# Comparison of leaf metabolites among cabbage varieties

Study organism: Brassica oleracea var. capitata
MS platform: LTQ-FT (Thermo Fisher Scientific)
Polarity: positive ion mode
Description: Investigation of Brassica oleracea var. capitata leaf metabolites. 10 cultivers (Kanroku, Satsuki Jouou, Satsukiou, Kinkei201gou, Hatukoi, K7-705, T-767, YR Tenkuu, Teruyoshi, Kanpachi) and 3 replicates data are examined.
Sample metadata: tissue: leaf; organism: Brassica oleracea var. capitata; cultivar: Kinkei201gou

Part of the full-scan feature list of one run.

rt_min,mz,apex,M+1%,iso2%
0.14,1361.266,4.7e4,-,-
0.14,818.916,4.6e4,-,-
0.14,811.401,4.5e4,-,-
0.14,540.947,4.0e4,-,-
0.14,1115.057,3.0e4,-,-
0.14,312.998,2.5e4,-,-
0.14,810.840,2.2e4,52,-
0.14,1101.632,2.0e4,52,-
0.14,541.281,1.4e4,-,-
0.14,1080.556,1.4e4,-,-
0.14,1362.774,1.3e4,-,-
0.14,269.948,1.2e4,-,-
0.14,811.877,1.2e4,-,-
0.14,313.992,1.1e4,-,-
0.14,1101.560,7.1e3,-,-
0.16,378.040,9.9e3,-,-
0.29,312.998,2.0e4,-,-
0.35,312.000,8.7e3,-,-
0.40,267.951,4.8e4,-,-
0.40,540.613,4.6e4,-,-
0.40,609.238,4.2e4,-,-
0.40,1361.768,3.8e4,-,-
0.40,810.338,3.1e4,-,-
0.40,607.266,3.0e4,-,-
0.40,380.032,2.4e4,-,-
0.40,812.422,1.7e4,-,-
0.40,811.441,1.6e4,-,-
0.40,541.283,1.2e4,-,-
0.40,309.986,1.1e4,-,-
0.40,1217.522,9.3e3,-,-
0.40,829.894,9.0e3,-,-
0.40,835.413,8.6e3,-,-
0.40,811.459,8.3e3,-,-
0.40,609.219,7.6e3,-,-
0.40,1101.778,6.7e3,-,-
0.54,235.183,2.8e4,-,-
0.75,309.004,4.6e4,-,-
0.75,312.998,1.4e4,-,-
0.78,311.001,4.7e4,-,-
0.78,540.947,1.7e4,-,-
0.86,1102.618,6.7e3,-,-
0.93,609.238,4.6e4,-,-
0.93,540.947,3.9e4,-,-
0.93,810.339,3.6e4,76,-
0.93,1360.764,3.0e4,-,-
0.93,312.998,2.7e4,-,-
0.93,380.032,2.6e4,20,-
0.93,834.912,1.9e4,-,-
0.93,311.999,1.5e4,-,-
0.93,269.948,1.3e4,-,-
0.93,309.986,1.2e4,-,-
0.93,818.398,9.5e3,130,-
0.93,313.992,9.3e3,-,-
0.93,608.275,8.4e3,-,-
0.93,835.412,7.7e3,-,-
0.99,812.423,1.8e4,-,-
0.99,612.289,1.8e4,-,-
0.99,1080.890,1.7e4,-,-
0.99,570.326,1.4e4,73,-
0.99,829.389,1.1e4,82,-
0.99,265.952,9.8e3,-,-
0.99,818.366,9.2e3,-,-
0.99,821.392,8.5e3,-,-
0.99,609.229,6.7e3,-,-
1.02,311.002,2.5e4,-,-
1.21,811.902,1.8e4,-,-
1.21,818.396,1.1e4,69,-
1.21,1102.617,1.0e4,-,-
1.21,310.994,8.9e3,-,-
1.21,265.949,7.2e3,-,-
1.34,265.954,4.6e4,-,-
1.34,267.951,3.9e4,-,-
1.34,540.612,3.5e4,60,-
1.34,380.032,2.4e4,-,-
1.34,312.998,2.1e4,-,-
1.34,810.340,2.0e4,79,-
1.34,812.422,1.9e4,-,-
1.34,1102.638,1.2e4,-,-
1.34,609.230,1.0e4,-,-
1.34,309.986,7.8e3,-,-
1.34,610.241,6.3e3,-,-
1.62,380.032,1.9e4,-,-
1.62,610.274,1.7e4,-,-
1.62,377.041,1.1e4,-,-
1.62,269.948,8.3e3,-,-
1.62,1081.220,7.9e3,-,-
1.74,810.841,1.5e4,-,-
1.74,307.989,9.3e3,-,-
1.74,570.325,8.3e3,-,-
1.81,540.947,3.1e4,-,-
1.81,812.422,2.2e4,-,-
1.81,311.992,2.0e4,-,-
1.81,380.032,1.8e4,-,-
1.81,811.902,1.7e4,-,-
1.81,834.911,1.7e4,-,-
1.81,1080.553,1.2e4,-,-
1.81,1080.890,1.1e4,-,-
1.81,267.949,1.1e4,-,-
1.81,269.948,8.7e3,-,-
1.81,812.921,6.5e3,-,-
1.90,1101.617,1.6e4,-,-
1.90,812.403,8.7e3,-,-
1.90,265.952,7.8e3,-,-
1.90,570.826,7.1e3,-,-
1.90,313.992,6.3e3,-,-
2.00,267.951,5.0e4,-,-
2.00,265.954,4.8e4,-,-
2.00,811.401,3.3e4,-,-
2.00,540.612,2.0e4,-,-
2.00,312.998,2.0e4,-,-
2.00,834.910,1.9e4,-,-
2.00,810.340,1.8e4,-,-
2.00,269.948,1.3e4,-,-
2.00,811.440,1.3e4,-,-
2.00,541.281,1.1e4,-,-
2.00,313.992,1.0e4,-,-
2.00,818.898,9.9e3,-,-
2.00,308.997,9.4e3,-,-
2.00,829.391,9.3e3,-,-
2.00,310.994,8.2e3,-,-
2.00,835.413,6.6e3,-,-
2.05,235.183,2.1e4,-,-
2.28,377.041,9.8e3,-,-
2.31,308.005,3.1e4,-,-
2.31,380.032,1.6e4,-,-
2.34,267.952,1.5e4,-,-
2.47,235.183,3.8e4,-,-
2.47,269.948,1.8e4,-,-
2.47,1217.520,1.4e4,65,-
2.47,379.039,1.3e4,-,-
2.47,1361.216,1.0e4,-,-
2.47,810.476,9.2e3,-,-
2.47,608.275,9.1e3,-,-
2.47,609.220,8.5e3,-,-
2.47,829.392,7.7e3,93,-
2.47,1114.525,6.4e3,109,-
2.47,1218.480,6.3e3,-,-
2.50,309.991,5.1e4,16,17
2.50,1119.729,3.7e4,34,-
2.50,1115.058,3.7e4,78,-
2.50,380.032,3.4e4,-,-
2.50,641.272,3.0e4,-,-
2.50,834.411,2.4e4,112,-
2.50,235.176,2.3e4,-,-
2.50,1123.720,1.9e4,-,-
2.50,657.267,1.6e4,-,-
2.50,1080.893,1.5e4,-,-
2.50,579.271,1.4e4,-,-
2.50,1081.225,9.8e3,-,-
2.50,306.980,9.7e3,-,-
2.50,1080.222,8.7e3,-,-
2.50,308.978,8.6e3,-,-
2.50,223.453,8.4e3,-,-
2.50,1125.732,7.2e3,-,-
2.50,1124.539,7.0e3,-,-
2.50,1279.563,6.6e3,-,-
2.50,1337.881,6.6e3,-,-
2.50,380.042,6.5e3,-,-
2.58,378.040,8.6e3,-,-
2.58,311.006,6.6e3,-,-
2.58,1123.051,6.4e3,-,-
2.83,609.238,4.5e4,-,-
2.83,810.338,3.7e4,83,-
2.83,307.989,1.6e4,-,-
2.83,309.986,1.1e4,-,-
2.83,613.276,7.6e3,-,-
2.86,818.900,6.9e3,-,-
2.90,235.176,5.0e4,19,-
2.90,641.271,4.3e4,-,-
2.90,311.988,4.3e4,-,-
2.90,311.992,4.2e4,-,-
2.90,1219.564,3.9e4,-,-
2.90,834.410,3.8e4,86,-
2.90,818.397,3.8e4,-,-
2.90,380.032,3.5e4,21,-
2.90,1114.555,3.4e4,176,-
2.90,376.034,2.7e4,-,-
2.90,1495.850,2.3e4,-,-
2.90,308.997,2.3e4,-,-
2.90,534.936,2.2e4,-,-
2.90,657.266,2.0e4,-,-
2.90,1080.217,1.9e4,134,-
2.90,818.371,1.9e4,105,-
2.90,310.994,1.8e4,-,-
2.90,378.025,1.7e4,-,-
2.90,1233.546,1.5e4,-,-
2.90,570.827,1.5e4,-,-
2.90,265.948,1.4e4,-,-
2.90,267.946,1.3e4,-,-
2.90,608.267,1.1e4,-,-
2.90,1124.759,8.7e3,-,-
2.93,1360.764,3.2e4,185,-
2.93,1123.649,2.5e4,-,-
2.93,308.006,2.5e4,-,-
2.93,307.989,2.1e4,-,-
2.93,269.948,1.4e4,-,-
2.93,811.342,1.3e4,-,-
2.93,376.043,1.2e4,-,-
2.93,308.978,1.0e4,-,-
2.93,1101.556,9.7e3,-,-
2.93,608.275,9.0e3,-,-
2.93,610.241,8.0e3,-,-
2.93,306.981,7.7e3,-,-
2.93,1081.560,7.7e3,-,-
2.93,1361.214,7.4e3,-,-
2.93,810.476,7.3e3,122,-
2.93,1114.524,7.0e3,104,-
2.93,1369.264,6.6e3,-,-
2.93,376.047,6.2e3,-,-
2.95,1141.659,8.4e3,-,-
2.95,1118.653,7.9e3,-,-
2.98,312.000,1.1e4,-,-
3.11,609.227,6.3e3,-,-
3.25,818.396,1.2e4,95,-
3.25,1217.519,9.6e3,-,-
3.28,1360.764,4.6e4,137,-
3.28,834.410,2.2e4,127,-
3.28,269.948,2.0e4,-,-
3.28,313.992,1.3e4,-,-
3.28,1120.731,1.3e4,-,-
3.28,1116.058,1.2e4,-,-
3.28,1101.771,1.2e4,57,-
3.28,309.986,1.1e4,-,-
3.28,308.977,9.6e3,-,-
3.28,378.040,8.8e3,-,-
3.28,381.035,7.5e3,-,-
3.28,265.949,7.4e3,-,-
3.28,266.957,7.3e3,-,-
3.31,1114.554,3.8e4,67,-
3.31,641.271,3.0e4,-,-
3.31,1080.557,2.3e4,-,-
3.31,609.230,2.1e4,-,-
3.31,579.271,1.9e4,-,-
3.31,1123.720,1.7e4,80,-
3.31,1081.223,1.6e4,-,-
3.31,657.266,1.5e4,-,-
3.31,613.275,1.2e4,-,-
3.31,810.477,1.0e4,87,-
3.31,1217.609,6.4e3,-,-
3.46,1114.555,2.9e4,159,-
3.46,608.275,1.8e4,-,-
3.46,810.826,8.2e3,-,-
3.46,1115.023,7.9e3,-,-
3.46,1369.266,7.7e3,-,-
3.46,378.027,6.8e3,-,-
3.49,834.409,4.3e4,51,-
3.49,380.032,3.8e4,25,-
3.49,311.992,3.5e4,-,-
3.49,641.271,3.4e4,28,-
3.49,269.948,2.2e4,-,-
3.49,570.326,2.2e4,77,-
3.49,834.910,2.1e4,105,-
3.49,821.408,2.1e4,81,-
3.49,309.986,1.9e4,-,-
3.49,1080.556,1.7e4,108,-
3.49,818.899,1.7e4,-,-
3.49,267.949,1.7e4,-,-
3.49,579.270,1.6e4,-,-
3.49,818.371,1.6e4,78,-
3.49,657.266,1.6e4,-,-
3.49,1102.618,1.5e4,43,-
3.49,1495.841,1.4e4,-,-
3.49,829.391,1.2e4,82,-
3.49,810.979,9.7e3,-,-
3.49,378.024,9.5e3,-,-
3.49,641.288,8.7e3,-,-
3.49,223.454,7.0e3,-,-
3.51,497.747,1.1e4,-,-
3.51,608.267,1.1e4,-,-
3.51,1218.523,1.1e4,-,-
3.51,1361.216,7.9e3,-,-
3.61,376.038,4.9e4,-,-
3.61,378.035,4.8e4,-,-
3.93,265.954,2.4e4,-,-
4.09,235.176,5.3e4,9,-
4.09,380.032,3.9e4,-,-
4.09,311.992,3.5e4,-,-
4.09,311.987,2.9e4,-,-
4.09,818.398,2.5e4,-,-
4.09,1495.854,2.5e4,-,-
4.09,818.367,2.0e4,76,-
4.09,265.949,1.4e4,-,-
4.09,611.301,1.4e4,-,-
4.09,1118.647,1.3e4,-,-
4.09,378.025,1.3e4,-,-
4.09,821.391,1.2e4,-,-
4.09,1361.827,1.2e4,-,-
4.09,267.946,9.9e3,-,-
4.12,1115.056,4.6e4,57,-
4.12,641.271,3.5e4,-,-
4.12,1115.557,3.1e4,87,-
4.12,834.409,2.8e4,103,-
4.12,269.948,2.1e4,-,-
4.12,1123.719,1.7e4,-,-
4.12,1114.520,1.4e4,-,-
4.12,1103.748,1.3e4,-,-
4.12,1126.049,6.5e3,-,-
4.14,235.183,5.1e4,-,-
4.14,1360.765,4.9e4,170,-
4.14,570.326,2.4e4,-,-
4.14,534.938,2.3e4,-,-
4.14,657.267,2.0e4,-,-
4.14,579.271,1.4e4,-,-
4.14,1080.220,1.1e4,187,-
4.14,235.185,1.0e4,-,-
4.14,829.391,1.0e4,83,-
4.14,1101.555,8.5e3,-,-
4.14,265.956,7.2e3,-,-
4.17,1101.619,3.5e4,63,-
4.17,818.899,1.4e4,-,-
4.17,310.995,1.4e4,-,-
4.17,608.275,1.4e4,-,-
4.19,311.988,2.4e4,-,-
4.19,236.182,1.7e4,-,-
4.19,308.997,1.4e4,-,-
4.19,1102.775,9.1e3,-,-
4.32,1114.553,4.7e4,84,-
4.32,1362.266,4.3e4,-,-
4.32,308.006,4.2e4,-,-
4.32,641.271,3.7e4,36,-
4.32,310.003,3.3e4,-,-
4.32,834.911,2.9e4,-,-
4.32,1219.562,2.8e4,-,-
4.32,307.989,2.8e4,-,-
4.32,1120.732,2.4e4,-,-
4.32,610.307,2.2e4,14,-
4.32,579.271,2.1e4,-,-
4.32,309.986,1.9e4,-,-
4.32,308.977,1.8e4,-,-
4.32,1336.875,1.3e4,-,-
4.32,810.827,1.2e4,-,-
4.32,611.262,1.2e4,-,-
4.32,1081.223,1.1e4,-,-
4.32,1123.055,1.0e4,-,-
4.32,1141.658,9.2e3,-,-
4.32,613.276,9.0e3,-,-
4.32,1217.465,7.7e3,-,-
4.32,306.980,7.4e3,-,-
4.40,378.030,8.4e3,-,-
4.45,1125.543,6.5e3,-,-
4.50,236.184,2.8e4,-,-
4.56,1123.718,1.9e4,-,-
4.56,1362.768,8.9e3,-,-
4.56,829.391,8.0e3,134,-
4.58,810.340,2.6e4,74,-
4.58,307.989,1.2e4,-,-
4.61,540.612,3.2e4,-,-
4.61,311.992,2.0e4,-,-
4.61,378.031,7.6e3,-,-
4.61,381.035,6.8e3,-,-
4.81,265.953,4.8e4,-,-
4.81,818.397,1.2e4,-,-
4.89,1360.763,5.1e4,143,-
4.89,1114.555,3.5e4,-,-
4.89,1362.267,3.4e4,-,-
4.89,1101.633,2.9e4,59,22
4.89,829.392,2.3e4,-,-
4.89,379.038,2.3e4,20,-
4.89,313.992,2.1e4,-,-
4.89,377.041,1.9e4,-,-
4.89,608.266,1.7e4,-,-
4.89,819.920,1.6e4,-,-
4.89,1120.729,1.5e4,-,-
4.89,1101.557,1.1e4,-,-
4.89,1081.224,1.0e4,-,-
4.89,608.275,9.7e3,-,-
4.89,812.402,8.8e3,-,-
4.89,1218.472,8.7e3,-,-
4.89,625.255,7.6e3,-,-
4.89,1125.616,6.8e3,-,-
4.89,1118.653,6.5e3,-,-
4.99,311.992,4.7e4,-,-
4.99,235.176,4.6e4,-,-
4.99,312.998,4.2e4,-,-
4.99,834.410,4.0e4,70,-
4.99,380.032,3.8e4,24,-
4.99,1115.055,3.7e4,85,-
4.99,819.416,3.5e4,-,-
4.99,641.271,3.5e4,-,-
4.99,1102.622,3.5e4,-,-
4.99,570.326,3.0e4,77,-
4.99,612.290,2.8e4,-,-
4.99,269.948,2.6e4,-,-
4.99,311.988,2.5e4,-,-
4.99,378.030,2.5e4,-,-
4.99,1080.555,2.2e4,105,-
4.99,818.395,2.2e4,78,-
4.99,267.949,2.0e4,-,-
4.99,236.182,2.0e4,-,-
4.99,1495.848,1.9e4,-,-
4.99,657.266,1.9e4,-,-
4.99,818.371,1.8e4,70,-
4.99,311.999,1.7e4,-,-
4.99,265.956,1.4e4,-,-
4.99,223.456,1.4e4,-,-
4.99,378.025,1.4e4,-,-
4.99,308.977,1.2e4,-,-
4.99,223.453,1.1e4,-,-
4.99,613.274,1.0e4,-,-
4.99,1123.537,1.0e4,-,-
